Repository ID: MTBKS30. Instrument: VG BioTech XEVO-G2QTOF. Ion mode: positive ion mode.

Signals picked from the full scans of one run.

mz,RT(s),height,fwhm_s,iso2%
514.200,345,3.6e2,8,-
147.117,345,2.0e2,10,-
109.066,345,1.9e2,12,-
1018.473,348,7.5e2,12,-
955.522,348,6.1e2,9,-
151.074,348,4.7e2,19,-
630.301,348,3.5e2,15,-
107.085,348,3.3e2,15,-
363.127,348,2.1e2,14,-
413.212,348,1.9e2,19,-
705.352,350,6.6e2,12,-
623.195,350,4.6e2,14,-
974.533,350,4.5e2,16,-
1412.605,350,3.0e2,8,-
514.321,350,2.7e2,15,-
504.301,351,4.9e2,16,-
973.551,351,3.7e2,13,-
399.147,351,1.8e2,8,-
141.092,351,1.6e2,14,-
603.259,351,1.5e2,13,-
920.495,351,1.2e2,9,-
991.549,353,3.6e2,12,-
454.261,353,2.9e2,10,-
309.184,356,5.2e2,6,-
1009.559,356,4.8e2,7,-
734.394,356,2.4e2,6,-
643.395,356,2.2e2,5,-
993.559,356,2.1e2,10,-
279.231,357,4.9e2,4,-
501.256,357,1.7e2,12,-
153.125,358,1.4e2,24,-
459.316,359,6.2e2,4,-
502.288,359,5.8e2,4,-
421.272,359,1.4e2,13,-
145.099,359,1.4e2,12,-
568.223,359,6.1e2,5,-
442.299,359,3.7e2,5,-
459.308,360,5.0e2,8,-
171.082,360,2.0e2,9,-
546.308,363,5.2e2,8,-
488.264,363,4.0e2,6,-
128.950,363,1.4e2,8,-
558.290,364,3.3e2,4,-
543.219,364,3.1e2,6,-
450.224,364,2.1e2,8,-
231.050,364,2.0e2,10,-
531.219,364,1.6e2,8,-
971.532,364,1.5e2,12,-
549.314,365,4.4e2,7,-
546.300,365,3.4e2,8,-
147.117,365,2.7e2,12,-
169.977,365,1.8e2,11,-
545.249,365,1.7e2,8,-
523.208,366,2.3e2,13,-
719.324,366,2.2e2,2,-
503.249,366,1.4e2,16,-
159.116,366,1.3e2,6,-
1027.490,366,3.2e2,8,-
590.272,366,3.0e2,5,-
135.080,366,2.1e2,26,-
553.254,367,2.8e2,12,-
989.522,367,2.7e2,9,-
201.163,367,7.4e2,11,-
532.327,367,6.2e2,7,-
487.275,367,5.6e2,7,-
523.193,367,2.4e2,8,-
989.553,367,2.2e2,5,-
454.268,367,2.1e2,5,-
470.270,368,5.1e2,4,-
973.535,368,4.6e2,6,-
525.220,368,3.8e2,5,-
431.216,368,3.5e2,9,-
309.187,368,3.3e2,5,-
112.018,368,3.0e2,15,-
145.100,368,1.8e2,4,-
452.259,368,5.3e2,6,-
265.163,368,4.3e2,4,-
452.241,368,3.8e2,8,-
441.297,370,7.0e2,7,-
569.253,370,6.8e2,7,-
488.276,370,3.7e2,5,-
1074.512,370,3.5e2,4,-
489.270,370,2.9e2,5,-
583.224,370,1.9e2,6,-
542.214,370,1.3e2,10,-
483.225,371,5.1e2,5,-
530.303,371,3.5e2,9,-
360.214,371,3.3e2,7,-
520.275,371,2.8e2,9,-
379.335,371,2.6e2,7,-
707.355,371,1.5e2,8,-
413.205,371,1.3e2,3,-
163.147,371,1.2e2,7,-
158.963,372,4.9e2,10,-
255.196,372,4.7e2,6,-
545.252,372,4.3e2,6,-
423.281,372,4.1e2,5,-
237.183,372,3.6e2,6,-
535.247,372,3.5e2,8,-
301.184,372,3.1e2,6,-
398.132,372,3.0e2,3,-
426.296,372,1.8e2,5,-
269.189,372,1.7e2,8,-
302.220,372,1.7e2,10,-
426.312,372,1.7e2,7,-
217.194,372,1.3e2,4,-
158.003,372,1.3e2,7,-
987.496,372,1.3e2,5,-
437.269,373,4.5e2,3,-
423.295,373,4.0e2,6,-
167.069,373,2.9e2,3,-
505.224,373,2.5e2,7,-
263.143,373,1.8e2,5,-
1054.481,373,1.6e2,8,-
549.335,373,1.5e2,9,-
1005.479,373,1.4e2,5,-
528.305,373,1.3e2,9,-
265.157,374,7.0e2,4,-
1005.522,374,6.7e2,5,-
548.311,374,6.5e2,10,-
535.233,374,5.8e2,6,23
486.244,374,5.3e2,8,-
533.225,374,4.3e2,10,-
1072.484,374,4.3e2,4,-
1071.478,374,3.6e2,4,-
541.216,374,3.2e2,3,-
650.354,374,2.9e2,4,-
185.083,374,2.8e2,2,-
127.036,374,2.3e2,8,-
1055.526,374,2.0e2,4,-
299.166,374,1.6e2,6,-
1071.510,375,6.4e2,4,-
123.079,375,6.1e2,7,-
1073.507,375,4.4e2,5,-
450.237,375,3.4e2,8,-
1039.521,375,3.3e2,4,-
465.226,375,2.6e2,6,-
1055.486,375,2.3e2,10,-
1053.493,375,2.2e2,7,-
552.251,375,2.2e2,9,-
231.051,375,2.1e2,5,-
419.250,375,2.1e2,5,-
488.272,375,1.9e2,10,-
468.258,375,1.8e2,7,-
281.158,375,1.7e2,3,-
675.340,375,1.2e2,6,-
425.259,375,1.2e2,5,-
525.211,375,4.7e2,5,-
231.047,375,3.0e2,6,-
221.188,375,3.0e2,19,-
268.178,375,2.3e2,4,-
133.103,375,2.2e2,6,-
135.117,375,2.0e2,8,-
205.193,375,2.0e2,16,-
123.117,375,1.7e2,13,-
483.243,375,1.5e2,7,-
552.233,376,7.8e2,7,-
241.215,376,6.9e2,6,-
1137.460,376,4.6e2,3,-
417.240,376,3.8e2,5,-
1139.488,376,1.8e2,5,-
465.236,376,1.5e2,11,-
433.220,376,1.3e2,5,-
225.183,376,1.2e2,6,-
243.211,376,4.6e2,3,-
223.206,376,3.4e2,4,-
447.221,376,2.6e2,5,-
1057.531,376,2.5e2,7,-
504.282,376,2.5e2,7,-
535.289,376,2.5e2,8,-
269.225,377,7.1e2,7,-
600.297,377,7.1e2,5,-
241.219,377,6.6e2,7,-
287.235,377,5.8e2,4,-
565.202,377,1.9e2,6,-
607.207,377,1.6e2,6,-
505.192,379,3.8e2,5,-
503.272,379,2.3e2,11,-
531.201,379,1.6e2,4,-
171.140,379,1.9e2,4,-
424.291,379,1.8e2,3,-
733.386,379,1.2e2,5,-
409.306,380,2.9e2,12,-
421.268,380,2.0e2,3,-
467.221,380,1.4e2,13,-
527.237,381,7.2e2,9,-
187.096,381,3.9e2,3,-
487.277,381,3.1e2,5,-
472.284,382,4.8e2,8,-
528.243,382,4.7e2,8,-
472.265,382,4.6e2,8,-
423.283,382,3.8e2,7,-
249.160,382,3.4e2,8,-
309.184,382,2.5e2,10,-
170.092,382,2.1e2,9,-
287.198,382,1.5e2,7,-
648.340,383,5.4e2,5,-
1013.500,383,5.4e2,8,-
543.240,383,4.8e2,7,-
1008.577,383,2.4e2,8,-
